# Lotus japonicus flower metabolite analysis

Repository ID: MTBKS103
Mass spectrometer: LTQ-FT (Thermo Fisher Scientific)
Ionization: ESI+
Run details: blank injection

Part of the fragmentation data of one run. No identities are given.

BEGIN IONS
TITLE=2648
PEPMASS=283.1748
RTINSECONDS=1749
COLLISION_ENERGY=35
88.9809 45
133.0327 82
177.0432 57
239.0858 999
END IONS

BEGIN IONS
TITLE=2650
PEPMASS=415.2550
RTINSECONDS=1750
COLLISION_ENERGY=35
133.1501 377
177.0314 322
221.1274 130
264.9968 82
283.1018 41
301.1323 46
309.0791 88
327.1820 183
350.9950 75
353.1597 43
369.0536 53
371.0855 999
397.0730 89
END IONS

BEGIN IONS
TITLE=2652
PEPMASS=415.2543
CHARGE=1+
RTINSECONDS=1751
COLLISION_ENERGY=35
133.0305 433
176.9824 387
220.9857 224
265.0912 105
283.2658 47
301.0765 56
309.0565 116
327.1065 199
350.8880 47
352.9630 43
371.1290 999
397.0728 92
END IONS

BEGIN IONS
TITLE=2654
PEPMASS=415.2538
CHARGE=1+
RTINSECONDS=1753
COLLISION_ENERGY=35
133.0074 543
177.0556 430
221.0128 212
265.0826 127
283.2323 51
301.1062 47
309.0952 82
327.1618 261
350.7906 49
369.0107 43
371.1576 999
397.0574 78
END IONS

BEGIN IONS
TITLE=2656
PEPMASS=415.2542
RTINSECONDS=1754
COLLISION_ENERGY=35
133.0226 623
134.1019 46
177.0147 434
221.0098 304
239.1539 43
265.0350 197
283.1561 60
301.2583 51
309.0485 155
327.1563 264
350.9887 47
353.1723 51
371.1572 999
372.2209 46
397.0202 85
END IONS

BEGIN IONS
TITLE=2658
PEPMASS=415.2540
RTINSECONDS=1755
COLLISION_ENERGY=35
133.0270 535
175.1717 49
177.0678 391
221.0437 240
239.1591 45
265.1342 140
283.1283 62
309.1273 155
327.2141 293
350.8840 44
352.9610 53
371.1922 999
396.9925 87
END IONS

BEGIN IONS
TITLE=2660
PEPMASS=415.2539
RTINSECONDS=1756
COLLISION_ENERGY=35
132.9963 505
177.0630 445
221.0499 236
265.1433 168
283.1767 55
308.9709 125
327.1448 259
350.9614 57
353.0106 44
371.0659 999
372.0990 46
397.0806 100
END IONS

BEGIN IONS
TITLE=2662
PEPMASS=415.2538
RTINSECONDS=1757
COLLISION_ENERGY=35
133.0379 458
177.1215 418
221.0558 162
239.1783 44
265.0846 115
283.1833 62
301.2598 63
309.0652 128
327.1581 267
350.8694 46
371.1454 999
372.2833 47
396.9673 92
END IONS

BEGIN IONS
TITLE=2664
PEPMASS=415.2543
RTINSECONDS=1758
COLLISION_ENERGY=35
133.0364 450
177.0287 334
221.0739 169
265.0494 95
283.2036 78
309.2119 128
327.1343 180
350.8978 55
368.9526 41
371.0890 999
397.1939 64
END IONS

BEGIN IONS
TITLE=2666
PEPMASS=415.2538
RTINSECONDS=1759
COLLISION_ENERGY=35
133.0339 343
177.0909 258
221.0009 157
265.0443 109
283.1245 55
301.1528 47
309.2370 71
327.1335 200
350.8754 67
371.1823 999
397.0988 84
END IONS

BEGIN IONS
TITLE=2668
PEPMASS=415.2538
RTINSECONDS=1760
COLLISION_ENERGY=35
133.0594 365
177.1729 261
221.0883 145
264.9518 110
283.2336 62
301.1687 59
309.1519 100
327.1798 195
350.8016 60
353.0914 57
371.1496 999
397.1414 76
END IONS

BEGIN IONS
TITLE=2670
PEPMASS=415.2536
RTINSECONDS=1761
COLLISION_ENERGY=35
133.1257 247
177.0029 274
221.1574 100
265.0046 81
283.1752 51
301.0788 50
309.1096 54
327.1252 145
350.9188 58
353.0863 50
368.9565 48
371.1198 999
397.0800 55
END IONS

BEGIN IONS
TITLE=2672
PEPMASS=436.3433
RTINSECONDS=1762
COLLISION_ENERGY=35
390.9053 999
392.0414 100
417.0826 108
418.1637 41
END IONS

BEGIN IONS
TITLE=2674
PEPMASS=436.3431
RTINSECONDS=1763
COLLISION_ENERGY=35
390.9343 999
391.9564 103
417.1635 71
418.0874 47
END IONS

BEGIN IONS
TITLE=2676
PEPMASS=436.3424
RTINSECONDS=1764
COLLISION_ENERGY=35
390.9178 999
391.9949 90
417.1787 64
END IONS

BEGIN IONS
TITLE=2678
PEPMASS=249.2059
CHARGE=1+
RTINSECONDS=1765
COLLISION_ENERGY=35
101.0893 58
115.0003 310
117.1367 111
173.0012 999
174.0340 117
174.9649 73
230.9315 55
END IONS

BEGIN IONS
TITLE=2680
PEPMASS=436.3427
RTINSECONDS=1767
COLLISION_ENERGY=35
390.9298 999
391.9078 88
417.1487 60
END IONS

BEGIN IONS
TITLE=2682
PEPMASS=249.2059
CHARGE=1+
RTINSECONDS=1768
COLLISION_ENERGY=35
101.0009 62
115.0015 310
117.0110 115
173.0041 999
173.9830 100
174.9491 70
205.0540 42
END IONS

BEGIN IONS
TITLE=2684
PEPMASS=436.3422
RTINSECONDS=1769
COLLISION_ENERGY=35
390.9675 999
392.0280 85
417.2571 49
END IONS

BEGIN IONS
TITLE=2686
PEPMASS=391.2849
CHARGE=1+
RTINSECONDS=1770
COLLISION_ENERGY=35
148.9942 999
150.0392 54
166.9561 252
278.9178 334
372.1835 71
373.1442 141
END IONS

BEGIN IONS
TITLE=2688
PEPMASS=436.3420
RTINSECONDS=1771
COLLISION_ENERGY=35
390.9255 999
392.1203 97
417.1705 57
END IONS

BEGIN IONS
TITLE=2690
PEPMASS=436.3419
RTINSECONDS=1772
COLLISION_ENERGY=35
390.9223 999
392.1062 107
417.0547 59
END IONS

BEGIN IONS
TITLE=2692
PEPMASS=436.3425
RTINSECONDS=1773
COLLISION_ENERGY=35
390.9419 999
392.0654 74
417.0768 46
END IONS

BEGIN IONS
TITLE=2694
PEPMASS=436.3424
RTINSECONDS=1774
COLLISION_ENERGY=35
390.3675 114
390.9735 999
392.1216 76
END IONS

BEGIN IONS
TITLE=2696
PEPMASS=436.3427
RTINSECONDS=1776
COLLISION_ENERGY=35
390.9375 999
391.8689 76
417.1631 47
END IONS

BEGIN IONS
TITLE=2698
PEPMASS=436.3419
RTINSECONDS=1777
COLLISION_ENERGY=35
390.9476 999
391.9427 97
END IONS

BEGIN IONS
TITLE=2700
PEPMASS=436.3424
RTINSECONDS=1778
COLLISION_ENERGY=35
390.9118 999
391.9523 106
END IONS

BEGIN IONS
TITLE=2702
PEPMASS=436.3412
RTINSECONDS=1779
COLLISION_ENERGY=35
390.9578 999
392.0511 68
END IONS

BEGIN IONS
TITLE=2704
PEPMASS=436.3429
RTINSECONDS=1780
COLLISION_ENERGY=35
390.9897 999
392.0290 76
END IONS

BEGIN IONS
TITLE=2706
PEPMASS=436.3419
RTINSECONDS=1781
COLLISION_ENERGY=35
390.9583 999
391.9875 86
417.1329 45
END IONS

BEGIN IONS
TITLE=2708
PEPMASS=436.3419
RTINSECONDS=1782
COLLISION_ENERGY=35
390.9319 999
391.9343 95
END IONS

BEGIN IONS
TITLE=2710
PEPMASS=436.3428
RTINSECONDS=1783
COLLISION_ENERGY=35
390.9820 999
392.0020 77
END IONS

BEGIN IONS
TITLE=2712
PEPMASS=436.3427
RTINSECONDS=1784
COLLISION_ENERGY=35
390.9294 999
391.9744 85
417.0475 46
END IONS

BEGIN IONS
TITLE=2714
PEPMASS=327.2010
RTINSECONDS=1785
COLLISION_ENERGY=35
133.0655 96
177.0952 40
283.1274 999
END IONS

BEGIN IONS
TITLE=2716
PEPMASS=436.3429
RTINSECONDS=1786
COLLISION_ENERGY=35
390.9131 999
392.0797 100
END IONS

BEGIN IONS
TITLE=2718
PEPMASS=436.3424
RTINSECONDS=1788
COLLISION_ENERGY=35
390.9066 999
392.0564 80
417.0489 42
END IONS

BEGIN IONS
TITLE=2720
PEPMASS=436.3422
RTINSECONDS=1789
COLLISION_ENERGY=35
390.9270 999
392.0902 78
END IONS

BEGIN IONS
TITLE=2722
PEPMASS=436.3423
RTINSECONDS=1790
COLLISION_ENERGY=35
390.9435 999
391.9925 85
END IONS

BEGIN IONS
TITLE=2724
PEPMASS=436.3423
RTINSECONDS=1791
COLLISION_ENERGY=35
390.9565 999
392.1223 86
END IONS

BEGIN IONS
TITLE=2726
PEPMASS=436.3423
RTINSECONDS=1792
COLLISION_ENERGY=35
390.9113 999
392.0200 71
END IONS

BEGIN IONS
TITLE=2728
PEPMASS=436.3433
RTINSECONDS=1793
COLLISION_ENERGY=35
390.9680 999
392.0091 91
END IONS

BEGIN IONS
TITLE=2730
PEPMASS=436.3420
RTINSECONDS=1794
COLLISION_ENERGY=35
390.9200 999
392.0026 56
END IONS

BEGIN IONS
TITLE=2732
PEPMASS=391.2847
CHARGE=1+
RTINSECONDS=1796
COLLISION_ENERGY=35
149.0219 999
150.0509 64
166.8826 226
279.0299 291
372.0486 63
373.1740 128
END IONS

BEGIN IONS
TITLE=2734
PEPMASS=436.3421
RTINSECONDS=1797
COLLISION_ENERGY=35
390.8990 999
391.9952 76
END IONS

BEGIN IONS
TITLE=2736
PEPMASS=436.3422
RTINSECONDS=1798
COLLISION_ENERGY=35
390.9304 999
391.9937 77
END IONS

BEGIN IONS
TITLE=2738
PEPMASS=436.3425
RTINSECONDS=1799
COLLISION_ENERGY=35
390.9168 999
391.9977 92
END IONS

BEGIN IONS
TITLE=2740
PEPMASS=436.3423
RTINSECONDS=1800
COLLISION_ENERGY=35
390.9667 999
391.9089 74
END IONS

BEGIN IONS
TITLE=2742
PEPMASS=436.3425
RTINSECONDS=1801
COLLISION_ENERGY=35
390.9015 999
392.0176 119
END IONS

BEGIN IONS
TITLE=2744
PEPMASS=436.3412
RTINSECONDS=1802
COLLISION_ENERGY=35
390.9065 999
391.9459 84
END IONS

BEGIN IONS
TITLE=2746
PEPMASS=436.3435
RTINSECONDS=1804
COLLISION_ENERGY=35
390.9406 999
392.0119 96
END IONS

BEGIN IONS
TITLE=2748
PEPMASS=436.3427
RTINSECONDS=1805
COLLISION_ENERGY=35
390.9500 999
392.0247 97
END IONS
